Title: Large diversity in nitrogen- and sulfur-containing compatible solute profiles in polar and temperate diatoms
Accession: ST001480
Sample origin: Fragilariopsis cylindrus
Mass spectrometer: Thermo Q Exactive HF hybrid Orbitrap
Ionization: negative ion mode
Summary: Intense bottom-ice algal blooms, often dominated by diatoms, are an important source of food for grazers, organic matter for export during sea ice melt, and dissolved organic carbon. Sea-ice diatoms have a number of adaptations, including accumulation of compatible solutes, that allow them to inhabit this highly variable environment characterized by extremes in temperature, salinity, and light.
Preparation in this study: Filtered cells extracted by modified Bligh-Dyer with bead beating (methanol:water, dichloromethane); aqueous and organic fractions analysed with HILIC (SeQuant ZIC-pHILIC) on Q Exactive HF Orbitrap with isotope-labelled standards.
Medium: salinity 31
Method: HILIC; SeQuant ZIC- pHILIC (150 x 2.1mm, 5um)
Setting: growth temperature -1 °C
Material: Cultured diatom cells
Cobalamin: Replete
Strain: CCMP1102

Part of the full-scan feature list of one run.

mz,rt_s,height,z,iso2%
96.959,1042,2.0e6,-,-
60.983,1046,1.3e6,-,-
60.983,1054,1.2e6,-,-
96.959,1055,2.0e6,-,-
60.983,1056,1.2e6,-,-
106.040,1060,9.8e6,1,-
109.040,1060,3.2e6,-,-
83.024,1060,2.9e6,-,-
91.029,1060,1.7e6,-,-
65.013,1060,1.6e6,-,-
68.013,1060,1.5e6,-,-
145.051,1060,1.4e6,-,-
136.051,1060,1.1e6,-,-
92.024,1060,1.1e6,-,-
122.035,1060,9.1e5,-,-
148.051,1060,8.8e5,-,-
120.056,1060,8.8e5,-,-
134.035,1060,8.7e5,-,-
105.045,1060,7.9e5,-,-
163.062,1060,7.6e5,-,-
121.051,1060,7.4e5,-,-
107.035,1061,3.0e6,-,-
131.035,1061,7.7e5,-,-
60.983,1068,1.3e6,-,-
94.979,1069,1.5e6,-,-
96.959,1078,2.0e6,-,-
145.051,1080,1.2e6,-,-
148.051,1080,7.9e5,-,-
122.035,1080,7.8e5,-,-
60.983,1081,1.3e6,-,-
65.013,1081,9.6e5,-,-
94.979,1084,1.5e6,-,-
60.983,1089,1.2e6,-,-
94.979,1092,1.4e6,-,-
163.062,1092,7.6e5,-,-
145.097,1093,1.4e6,-,-
145.051,1100,1.1e6,-,-
131.035,1100,8.1e5,-,-
60.983,1101,1.1e6,-,-
61.001,1105,1.4e6,-,-
65.013,1107,1.5e6,-,-
61.001,1107,1.0e6,-,-
90.970,1108,1.2e6,-,-
96.959,1109,1.8e6,-,-
60.983,1109,1.2e6,-,-
60.983,1117,1.2e6,-,-
61.001,1117,9.7e5,-,-
62.996,1119,7.7e6,-,-
60.983,1122,1.2e6,-,-
131.082,1127,1.2e6,-,-
173.104,1128,3.4e6,1,-
109.040,1133,2.7e6,-,-
60.983,1136,1.2e6,-,-
61.001,1137,1.1e6,-,-
80.964,1137,7.4e5,-,-
74.993,1138,1.4e6,-,-
60.967,1138,8.7e5,-,-
145.051,1139,1.2e6,-,-
131.035,1139,1.1e6,-,-
130.040,1139,9.8e5,-,-
120.056,1139,8.3e5,-,-
122.035,1139,7.7e5,-,-
118.040,1139,7.7e5,-,-
107.035,1144,1.2e6,-,-
60.983,1146,1.3e6,-,-
96.959,1147,1.5e6,-,-
60.967,1147,8.1e5,-,-
94.979,1149,1.3e6,-,-
109.040,1151,2.1e6,-,-
94.979,1158,1.3e6,-,-
109.040,1159,1.8e6,-,-
61.000,1161,1.3e6,-,-
74.993,1162,1.5e6,-,-
60.983,1173,1.4e6,-,-
60.967,1178,8.2e5,-,-
60.983,1178,1.1e6,-,-
60.983,1179,1.0e6,-,-
61.000,1189,1.3e6,-,-
106.040,1191,1.2e7,-,-
107.035,1191,4.5e6,1,-
109.040,1191,3.9e6,1,-
91.029,1191,2.2e6,-,-
145.051,1191,1.9e6,-,-
68.013,1191,1.7e6,-,-
122.035,1191,1.3e6,-,-
131.035,1191,1.2e6,-,-
163.062,1191,1.1e6,-,-
120.056,1191,1.1e6,-,-
66.009,1191,1.0e6,-,-
105.045,1191,9.9e5,-,-
150.066,1191,7.4e5,-,-
123.055,1191,7.4e5,-,-
118.040,1191,7.4e5,-,-
60.984,1192,1.1e6,-,-
60.983,1195,1.2e6,-,-
287.184,1196,1.9e6,-,-
109.040,1206,3.4e6,-,-
83.024,1206,3.2e6,-,-
68.013,1206,1.6e6,-,-
65.013,1206,1.2e6,-,-
92.024,1206,1.1e6,-,-
60.967,1206,7.6e5,-,-
60.983,1208,1.2e6,-,-
61.001,1210,1.2e6,-,-
94.979,1219,1.3e6,-,-
60.983,1220,1.3e6,-,-
107.035,1221,2.3e6,-,-
61.000,1228,1.4e6,-,-
60.967,1232,8.6e5,-,-
60.984,1235,1.3e6,-,-
107.035,1240,3.0e6,1,-
109.040,1245,3.3e6,1,-
61.002,1245,9.3e5,-,-
60.983,1247,1.2e6,-,-
60.983,1254,1.2e6,-,-
90.970,1256,1.3e6,-,-
61.000,1259,1.4e6,-,-
106.040,1264,1.1e7,1,2
83.024,1264,4.6e6,-,-
107.035,1264,4.3e6,1,-
109.040,1264,4.1e6,-,-
68.013,1264,2.5e6,-,-
65.013,1264,2.4e6,-,-
132.056,1264,2.2e6,-,-
92.024,1264,1.8e6,-,-
122.035,1264,1.6e6,-,-
66.009,1264,1.5e6,-,-
120.056,1264,1.1e6,-,-
105.045,1264,1.0e6,-,-
121.051,1264,1.0e6,-,-
65.997,1264,9.8e5,-,-
118.040,1264,9.6e5,-,-
81.045,1264,9.0e5,-,-
130.040,1264,8.7e5,-,-
110.035,1264,8.3e5,-,-
159.067,1264,8.1e5,-,-
108.019,1264,8.1e5,-,-
82.040,1264,7.8e5,-,-
150.066,1264,7.8e5,-,-
90.009,1264,7.5e5,-,-
175.062,1264,7.4e5,-,-
107.036,1266,1.2e6,1,-
60.008,1267,1.7e6,-,-
60.983,1267,1.3e6,-,-
60.983,1274,8.2e5,-,-
60.967,1276,9.7e5,-,-
61.017,1277,7.6e5,-,-
61.000,1279,1.3e6,-,-
106.040,1282,9.1e6,-,-
109.040,1282,3.2e6,-,-
60.008,1282,1.8e6,-,-
156.012,1283,9.4e6,-,-
74.993,1288,1.7e6,-,-
61.001,1289,1.2e6,-,-
